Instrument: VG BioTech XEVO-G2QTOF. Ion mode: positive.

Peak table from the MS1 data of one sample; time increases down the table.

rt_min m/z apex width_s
2.53 224.093 9.6e2 2
2.55 206.046 2.3e3 3
2.55 130.968 8.5e2 7
2.57 344.199 1.3e3 1
2.57 454.646 6.3e2 1
2.57 106.074 6.9e2 2
2.59 277.599 6.8e2 1
2.60 267.171 9.3e2 3
2.61 158.962 1.9e3 12
2.61 418.163 1.1e3 3
2.61 603.229 6.3e2 3
2.61 454.649 6.4e2 3
2.63 281.151 9.8e2 3
2.64 334.175 6.9e2 2
2.64 603.218 7.1e2 1
2.64 453.641 6.4e2 1
2.64 182.118 1.4e3 2
2.64 492.151 7.0e2 1
2.65 229.157 7.7e2 2
2.66 515.119 7.8e2 2
2.66 709.201 1.6e3 2
2.66 151.076 1.4e3 2
2.66 709.183 7.2e2 1
2.66 298.099 9.4e2 3
2.67 408.016 6.6e2 2
2.67 165.055 6.9e2 1
2.67 235.148 6.5e2 0
2.67 179.035 1.7e3 2
2.67 181.050 2.3e3 5
2.67 240.099 9.8e2 3
2.68 176.108 8.4e2 2
2.68 350.208 2.1e3 3
2.68 248.131 1.6e3 1
2.68 248.129 1.9e3 4
2.68 762.109 7.5e2 2
2.68 1117.199 9.6e2 3
2.68 165.058 6.3e2 2
2.69 358.205 1.9e3 3
2.69 179.034 1.3e3 4
2.69 357.107 7.9e2 2
2.69 353.087 1.9e3 4
2.69 145.029 1.3e3 3
2.69 288.015 6.6e2 3
2.69 393.059 2.3e3 5
2.69 267.161 1.2e3 1
2.69 763.113 7.0e2 2
2.70 1116.197 9.0e2 2
2.70 178.054 1.5e3 1
2.70 354.095 7.9e2 4
2.70 328.122 1.3e3 4
2.70 1117.220 9.8e2 1
2.71 279.135 1.5e3 3
2.71 288.172 7.9e2 3
2.71 281.151 2.2e3 3
2.71 762.112 7.9e2 1
2.71 357.109 7.4e2 1
2.71 165.042 1.3e3 1
2.71 762.097 6.9e2 1
2.72 351.155 7.4e2 2
2.72 288.118 1.1e3 2
2.72 288.020 6.4e2 2
2.72 325.092 1.8e3 4
2.72 354.089 7.1e2 2
2.73 251.141 1.1e3 3
2.73 279.132 1.1e3 1
2.74 289.114 2.2e3 3
2.74 281.149 1.0e3 1
2.74 132.045 1.8e3 3
2.75 307.169 2.0e3 3
2.75 526.169 8.7e2 1
2.75 275.089 7.8e2 1
2.75 127.040 7.0e2 2
2.75 644.146 6.5e2 1
2.75 85.030 6.3e2 1
2.76 145.050 1.0e3 2
2.76 454.645 8.3e2 2
2.76 275.094 7.6e2 1
2.76 660.172 1.6e3 2
2.76 438.140 1.2e3 2
2.77 526.177 1.1e3 2
2.77 430.243 6.8e2 2
2.78 438.150 6.2e2 2
2.78 615.281 8.9e2 1
2.79 516.197 6.5e2 1
2.79 562.283 8.2e2 3
2.79 463.206 6.4e2 2
2.79 660.160 6.3e2 1
2.79 132.082 6.7e2 2
2.80 562.292 8.3e2 1
2.80 120.058 8.9e2 3
2.80 159.093 1.4e3 3
2.81 190.077 9.7e2 3
2.83 179.036 6.3e2 1
2.84 556.270 8.9e2 1
2.84 137.058 6.3e2 1
2.84 709.194 1.3e3 1
2.84 490.179 7.1e2 3
2.84 860.304 6.3e2 1
2.85 691.190 9.4e2 2
2.85 556.277 8.2e2 4
